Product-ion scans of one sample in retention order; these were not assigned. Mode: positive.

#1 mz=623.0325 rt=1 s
DOMINANT, over 60%: 540.0054	623.0326. MAJOR, 25 to 60%: 477.9910	558.0150. MINOR, 5 to 25%: 289.9417	291.9379	331.9557	351.9565	393.9712	413.9754	415.9722	455.9895	475.9921	541.0088. TRACE, up to 5%: 311.9503	457.9866.

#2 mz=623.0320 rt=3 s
DOMINANT, over 60%: 540.0049	623.0322. MAJOR, 25 to 60%: 477.9900. MINOR, 5 to 25%: 289.9440	331.9545	351.9606	393.9684	413.9784	415.9700	455.9891	475.9945	541.0135	558.0158. TRACE, up to 5%: 287.9504	333.9493	353.9561	559.0197.

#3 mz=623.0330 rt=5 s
DOMINANT, over 60%: 540.0045	623.0328. MAJOR, 25 to 60%: 477.9910	558.0139. MINOR, 5 to 25%: 331.9539	351.9614	393.9696	413.9768	415.9720	455.9880	475.9927	541.0059. TRACE, up to 5%: 269.9382	287.9475	289.9434	311.9495	353.9539	371.9672	373.9645.

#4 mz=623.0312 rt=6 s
DOMINANT, over 60%: 540.0065	623.0309. MAJOR, 25 to 60%: 477.9887	558.0189. MINOR, 5 to 25%: 331.9569	351.9596	353.9554	393.9735	413.9767	415.9715	455.9882	457.9807	475.9944	541.0104. TRACE, up to 5%: 333.9502.

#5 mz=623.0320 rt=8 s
DOMINANT, over 60%: 540.0054	623.0315. MAJOR, 25 to 60%: 477.9898	558.0168. MINOR, 5 to 25%: 289.9409	331.9547	351.9604	393.9714	413.9727	415.9698	455.9870	475.9929	541.0062. TRACE, up to 5%: 125.9900	269.9395	290.9288	329.9555	457.9858	478.9893	559.0145.

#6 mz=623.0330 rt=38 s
DOMINANT, over 60%: 540.0070	623.0316. MAJOR, 25 to 60%: 477.9886	558.0178. MINOR, 5 to 25%: 331.9516	351.9612	393.9699	413.9774	415.9705	455.9879	457.9826	475.9926	541.0132. TRACE, up to 5%: 248.9778	290.9249	353.9574	373.9613	411.9802	478.9846.

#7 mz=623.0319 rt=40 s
DOMINANT, over 60%: 540.0068	623.0307. MAJOR, 25 to 60%: 477.9894	558.0165. MINOR, 5 to 25%: 289.9394	329.9557	331.9533	351.9598	353.9552	393.9723	395.9688	413.9774	415.9736	455.9862	457.9811	475.9923	541.0092. TRACE, up to 5%: 333.9472	371.9661.

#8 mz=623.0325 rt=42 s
DOMINANT, over 60%: 540.0054	623.0317. MAJOR, 25 to 60%: 477.9879. MINOR, 5 to 25%: 289.9420	331.9532	351.9620	393.9711	413.9777	415.9735	455.9863	457.9840	475.9944	541.0125	558.0157. TRACE, up to 5%: 329.9623	353.9529	373.9603	391.9754	559.0161.

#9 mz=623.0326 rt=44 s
DOMINANT, over 60%: 540.0057	623.0316. MAJOR, 25 to 60%: 477.9880	558.0143. MINOR, 5 to 25%: 289.9444	290.9278	331.9554	393.9703	413.9748	415.9699	455.9872	457.9797	475.9926	541.0058. TRACE, up to 5%: 351.9586	353.9554	416.9633	478.9870.

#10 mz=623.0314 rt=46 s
DOMINANT, over 60%: 540.0059	623.0315. MAJOR, 25 to 60%: 477.9908	558.0157. MINOR, 5 to 25%: 289.9429	331.9541	351.9591	393.9713	413.9771	415.9717	455.9871	457.9806	475.9937	541.0117. TRACE, up to 5%: 373.9624.

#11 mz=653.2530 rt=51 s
DOMINANT, over 60%: 320.1096. MINOR, 5 to 25%: 321.1137	338.1209. TRACE, up to 5%: 276.1186	339.1330.

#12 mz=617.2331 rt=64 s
DOMINANT, over 60%: 320.1104. MAJOR, 25 to 60%: 540.0042. MINOR, 5 to 25%: 321.1152	393.9732	455.9887	475.9957	477.9869	558.0183. TRACE, up to 5%: 289.9422	323.1442	413.9701	415.9667.

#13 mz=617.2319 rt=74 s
DOMINANT, over 60%: 320.1105. MINOR, 5 to 25%: 302.0999	321.1140. TRACE, up to 5%: 322.1205.

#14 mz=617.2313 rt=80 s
DOMINANT, over 60%: 320.1102. MINOR, 5 to 25%: 302.0989	321.1154	393.9707	477.9870	540.0029	558.0125. TRACE, up to 5%: 322.1246	413.9745	415.9715	475.9935.

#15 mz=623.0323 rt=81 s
DOMINANT, over 60%: 540.0052	623.0316. MAJOR, 25 to 60%: 477.9889. MINOR, 5 to 25%: 289.9442	331.9529	351.9613	353.9568	393.9676	413.9759	415.9721	455.9844	475.9932	541.0060	558.0156. TRACE, up to 5%: 457.9835.

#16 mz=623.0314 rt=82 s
DOMINANT, over 60%: 540.0057	623.0325. MAJOR, 25 to 60%: 477.9913	558.0168. MINOR, 5 to 25%: 331.9532	351.9602	393.9676	413.9754	415.9735	455.9845	475.9922	541.0079. TRACE, up to 5%: 269.9361	287.9496	329.9563	333.9495	353.9543	457.9800	478.9866.

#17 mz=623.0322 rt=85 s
DOMINANT, over 60%: 540.0062	623.0320. MAJOR, 25 to 60%: 477.9891	558.0167. MINOR, 5 to 25%: 331.9548	351.9587	393.9691	413.9771	415.9726	455.9861	475.9937	541.0095. TRACE, up to 5%: 289.9439	457.9799	559.0193.

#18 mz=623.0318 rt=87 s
DOMINANT, over 60%: 540.0061	623.0326. MAJOR, 25 to 60%: 477.9899. MINOR, 5 to 25%: 351.9616	393.9702	413.9767	415.9716	455.9876	457.9844	475.9945	541.0097	558.0160. TRACE, up to 5%: 287.9469	289.9420	331.9522	353.9561	478.9943	559.0166.

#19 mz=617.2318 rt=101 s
DOMINANT, over 60%: 320.1113. MAJOR, 25 to 60%: 272.0894	302.0996	540.0062. MINOR, 5 to 25%: 198.0530	199.0381	201.0535	226.0821	228.0735	254.0759	258.1101	271.0825	273.0928	289.9428	303.1053	321.1147	321.1672	322.1233	393.9722	413.9742	415.9709	455.9837	475.9962	477.9873	558.0161. TRACE, up to 5%: 253.0685	269.9345	331.9519.

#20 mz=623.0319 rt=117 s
DOMINANT, over 60%: 540.0067	623.0319. MAJOR, 25 to 60%: 477.9891. MINOR, 5 to 25%: 331.9546	351.9593	393.9695	413.9784	415.9720	455.9876	457.9792	475.9956	541.0087	558.0152. TRACE, up to 5%: 125.9889	269.9374	289.9447	290.9244	291.9373	349.9659	391.9775	478.9842.

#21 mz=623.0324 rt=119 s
DOMINANT, over 60%: 540.0068	623.0318. MAJOR, 25 to 60%: 477.9887	558.0157. MINOR, 5 to 25%: 331.9532	351.9593	393.9730	413.9743	415.9736	455.9857	475.9923	541.0131. TRACE, up to 5%: 269.9383	287.9453	289.9406	353.9524	373.9604	476.9962.

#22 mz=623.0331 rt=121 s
DOMINANT, over 60%: 540.0051	623.0314. MAJOR, 25 to 60%: 477.9882	558.0169. MINOR, 5 to 25%: 289.9451	331.9512	351.9602	393.9701	413.9781	415.9731	455.9879	457.9811	475.9928	541.0082. TRACE, up to 5%: 269.9392	287.9475	329.9594	353.9552	373.9628	391.9763	559.0187.

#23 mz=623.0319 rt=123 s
DOMINANT, over 60%: 540.0061	623.0309. MAJOR, 25 to 60%: 477.9893	558.0161. MINOR, 5 to 25%: 289.9415	331.9523	393.9698	413.9728	415.9744	455.9891	475.9932	541.0079. TRACE, up to 5%: 269.9349	287.9481	351.9623	353.9575	457.9845.

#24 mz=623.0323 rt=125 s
DOMINANT, over 60%: 540.0060	623.0321. MAJOR, 25 to 60%: 477.9901	558.0146. MINOR, 5 to 25%: 269.9384	331.9539	351.9608	393.9719	413.9763	415.9713	455.9871	457.9822	475.9933	541.0059. TRACE, up to 5%: 274.9289	289.9424	311.9462	353.9572	395.9675	478.9893	559.0221.

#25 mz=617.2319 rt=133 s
DOMINANT, over 60%: 320.1108. MINOR, 5 to 25%: 199.0363	228.0759	254.0793	271.0822	272.0887	302.1000	321.1147.

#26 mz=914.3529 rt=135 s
DOMINANT, over 60%: 320.1098. MAJOR, 25 to 60%: 271.0833	272.0881	302.0986	322.1257. MINOR, 5 to 25%: 228.0737	273.0921	290.0916	304.1168	321.1119. TRACE, up to 5%: 254.0777	281.1202	303.1044	416.0748	529.1891.

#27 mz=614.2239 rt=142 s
DOMINANT, over 60%: 271.0816	280.1181	320.1109. MAJOR, 25 to 60%: 208.0966	228.0755	254.0784	272.0888	302.1003. MINOR, 5 to 25%: 161.0587	199.0363	204.1020	213.0521	248.0919	270.0734	281.1218	298.1289	321.1143. TRACE, up to 5%: 187.0753	202.0860	205.0858	209.0995	220.0968	229.0795	232.0965	250.1072	273.0926	289.0924	303.1028.

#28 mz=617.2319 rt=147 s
DOMINANT, over 60%: 320.1103. MAJOR, 25 to 60%: 302.0988	540.0053. MINOR, 5 to 25%: 303.1051	304.1125	321.1132	322.1239	331.9518	337.1057	393.9676	413.9741	415.9717	455.9868	475.9907	477.9844	495.9995	558.0211. TRACE, up to 5%: 263.1236	271.0826	286.0988	295.1206	317.1736	321.1679	323.1077	323.1468	324.1507	333.9508	373.9719.

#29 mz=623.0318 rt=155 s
DOMINANT, over 60%: 540.0048	623.0319. MAJOR, 25 to 60%: 477.9881. MINOR, 5 to 25%: 289.9442	329.9601	331.9555	351.9581	362.1191	393.9720	413.9796	415.9731	455.9880	457.9880	475.9938	541.0137	558.0162. TRACE, up to 5%: 125.9921	309.9482	341.1542	395.9681.

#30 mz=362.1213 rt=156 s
DOMINANT, over 60%: 362.1220. MINOR, 5 to 25%: 163.0784	227.0660	228.0702	271.0847	302.1023. TRACE, up to 5%: 111.0801	123.0818	137.0939	139.0085	161.0629	199.0402	214.0444	214.0890	216.0590	224.0531	225.0444	229.0759	230.0785	246.0778	270.0860	272.0893	300.0227	303.1078	304.1093	305.1351.

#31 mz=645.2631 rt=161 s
DOMINANT, over 60%: 302.1001. MINOR, 5 to 25%: 271.0814	303.1035	334.1264. TRACE, up to 5%: 299.0923.

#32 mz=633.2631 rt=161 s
DOMINANT, over 60%: 302.1000. MINOR, 5 to 25%: 271.0813	303.1031	322.1264	334.1266. TRACE, up to 5%: 272.0867	299.0924	304.1104	320.1100.

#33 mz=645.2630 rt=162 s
DOMINANT, over 60%: 302.0999. MINOR, 5 to 25%: 271.0815	272.0875	303.1030	334.1265. TRACE, up to 5%: 228.0753	254.0783.

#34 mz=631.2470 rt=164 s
DOMINANT, over 60%: 320.1104. MAJOR, 25 to 60%: 271.0822	272.0879	302.0999. MINOR, 5 to 25%: 160.0390	161.0560	173.0461	198.0524	201.0553	216.0367	253.0736	254.0837	270.0727	273.0983	288.0844	303.1055	304.1174	318.0956	321.1283	321.2378	322.1241	323.1451	329.1791	334.1230	336.1421	337.1007	337.1672	353.1653.

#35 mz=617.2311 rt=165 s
DOMINANT, over 60%: 302.1006	309.1299. MAJOR, 25 to 60%: 303.0505	305.0605	477.9894	540.0045	558.0179. MINOR, 5 to 25%: 271.0800	272.0906	280.1159	303.1046	304.0492	304.1155	306.0630	307.1118	307.1512	307.1873	309.1674	311.1156	320.1158	323.0734	336.1384	351.9619	393.9700	413.9738	415.9701	455.9877	475.9924.

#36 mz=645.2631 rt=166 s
DOMINANT, over 60%: 302.1005. MINOR, 5 to 25%: 271.0813	272.0861	300.0844	303.1039	304.1143	334.1284.

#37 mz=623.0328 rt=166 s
DOMINANT, over 60%: 540.0079	623.0319. MAJOR, 25 to 60%: 558.0165. MINOR, 5 to 25%: 289.9407	309.1303	309.1640	311.1109	311.1440	313.1624	331.9559	351.9600	393.9704	413.9759	415.9719	455.9885	457.9825	475.9943	477.9885	541.0107. TRACE, up to 5%: 237.1076	269.9349	302.0985	373.9616	395.9672	559.0243	602.0175.

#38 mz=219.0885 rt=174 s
DOMINANT, over 60%: 206.0568. MAJOR, 25 to 60%: 178.0639. MINOR, 5 to 25%: 133.0632	162.1280	177.0536	188.0478	204.0666	205.0514	207.0615. TRACE, up to 5%: 103.0531	121.0280	121.1029	123.0776	124.0507	131.0852	132.0578	149.0582	150.0634.

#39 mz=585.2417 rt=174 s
DOMINANT, over 60%: 250.1070	278.1030. MAJOR, 25 to 60%: 219.0886	247.0814	310.1256. MINOR, 5 to 25%: 209.0810	218.0808	220.0959	231.0636	232.0960	246.0762	248.0908	251.1155	267.1211	269.0658	271.1127	277.1048	279.1174	280.1174	293.1405	300.0899	304.1144	311.1341	313.1626	323.1461	329.1570	341.1573	362.1231.

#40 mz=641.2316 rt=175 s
DOMINANT, over 60%: 300.0842. MINOR, 5 to 25%: 269.0658	301.0881	302.0963	332.1116. TRACE, up to 5%: 273.0971	304.1180.

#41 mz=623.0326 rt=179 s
DOMINANT, over 60%: 540.0056	623.0311. MAJOR, 25 to 60%: 477.9896. MINOR, 5 to 25%: 299.1071	331.9535	334.1245	341.1585	393.9704	413.9762	415.9733	455.9888	475.9939	541.0068	558.0155	559.0157. TRACE, up to 5%: 125.9900	279.1191	280.1199	287.9489	289.9451	302.1012	329.9604	351.9629	478.9876.

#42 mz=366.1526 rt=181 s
DOMINANT, over 60%: 288.0668	306.0753	324.0844. MAJOR, 25 to 60%: 260.0707	278.0812. MINOR, 5 to 25%: 123.0434	137.0945	161.0590	209.0785	222.0897	232.0740	233.0803	235.0633	236.0672	250.0870	257.0855	261.0780	264.0650	277.0662	279.0789	289.0713	290.0777	293.0627	296.0959	307.0782	319.0444	325.0879	334.1299.

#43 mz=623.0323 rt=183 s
DOMINANT, over 60%: 540.0059	623.0318. MAJOR, 25 to 60%: 477.9899	558.0165. MINOR, 5 to 25%: 289.9409	331.9533	351.9581	353.9544	393.9712	413.9783	415.9717	455.9883	475.9940	541.0112. TRACE, up to 5%: 269.9352	290.9259	341.1563	478.9845.

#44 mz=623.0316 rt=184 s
DOMINANT, over 60%: 540.0063	623.0328. MAJOR, 25 to 60%: 477.9891. MINOR, 5 to 25%: 331.9549	351.9614	393.9700	413.9765	415.9748	455.9850	475.9954	541.0087	558.0184. TRACE, up to 5%: 289.9417	309.9486	457.9774	478.9918.

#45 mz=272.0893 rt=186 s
DOMINANT, over 60%: 214.0735. MAJOR, 25 to 60%: 215.0784. MINOR, 5 to 25%: 159.0676	199.0503. TRACE, up to 5%: 185.0710	216.0849.

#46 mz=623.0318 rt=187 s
DOMINANT, over 60%: 540.0046	623.0330. MAJOR, 25 to 60%: 477.9896	558.0175. MINOR, 5 to 25%: 331.9518	333.9495	351.9615	393.9698	413.9766	415.9746	455.9867	457.9850	475.9951	541.0045. TRACE, up to 5%: 209.0784	287.9486	289.9435	290.9289	309.9498	478.9857	559.0244.

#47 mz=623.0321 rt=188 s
DOMINANT, over 60%: 540.0060	623.0315. MAJOR, 25 to 60%: 477.9886	558.0161. MINOR, 5 to 25%: 329.1575	331.9532	351.9603	393.9736	413.9767	415.9704	455.9875	475.9940	541.0090. TRACE, up to 5%: 209.0798	269.9389	281.1412	283.1145	283.1502	290.9231	313.0889	329.9595	353.9561	395.9658	457.9843	478.9876.

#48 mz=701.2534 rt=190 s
DOMINANT, over 60%: 270.0857	313.0924	362.1217. MAJOR, 25 to 60%: 241.0473	314.0983	344.1110. MINOR, 5 to 25%: 210.0648	211.0723	227.0679	242.0518	253.0814	254.0803	255.0636	271.0894	284.0897	315.1016	345.1145	363.1251. TRACE, up to 5%: 228.0744	296.0902.

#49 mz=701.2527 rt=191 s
DOMINANT, over 60%: 241.0463	270.0853	313.0890. MAJOR, 25 to 60%: 246.0771	278.1027	314.1015	344.1090	362.1213	364.1360. MINOR, 5 to 25%: 137.0575	197.0790	210.0651	227.0655	241.0834	248.0910	253.0777	254.0845	255.0590	255.1196	262.1060	271.0937	363.1241	367.1718	419.1888	421.1964	423.1944	425.1812	427.1926.

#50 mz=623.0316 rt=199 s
DOMINANT, over 60%: 540.0059	623.0319. MAJOR, 25 to 60%: 477.9883	558.0149. MINOR, 5 to 25%: 331.9539	351.9570	393.9702	413.9723	415.9733	455.9867	457.9883	475.9959	541.0098. TRACE, up to 5%: 125.9904	269.9360	290.9298	291.9405	329.9582	341.1559	353.9570	395.9680	478.9879.

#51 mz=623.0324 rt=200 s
DOMINANT, over 60%: 540.0068	623.0331. MAJOR, 25 to 60%: 477.9894. MINOR, 5 to 25%: 331.9545	351.9616	393.9706	413.9768	415.9730	455.9861	475.9938	541.0098	558.0172. TRACE, up to 5%: 287.9434	289.9418	290.9273	291.9384	323.1449	353.9525	457.9828	559.0164.

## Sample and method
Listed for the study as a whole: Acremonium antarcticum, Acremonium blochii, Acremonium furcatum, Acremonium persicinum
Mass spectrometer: impact HD
Preparation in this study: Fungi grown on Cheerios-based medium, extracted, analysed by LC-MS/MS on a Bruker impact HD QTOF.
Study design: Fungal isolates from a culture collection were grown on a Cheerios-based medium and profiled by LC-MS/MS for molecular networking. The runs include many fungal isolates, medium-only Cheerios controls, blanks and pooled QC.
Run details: medium: Cheerios-based medium; method: LC-MS/MS, Bruker impact HD
Dataset: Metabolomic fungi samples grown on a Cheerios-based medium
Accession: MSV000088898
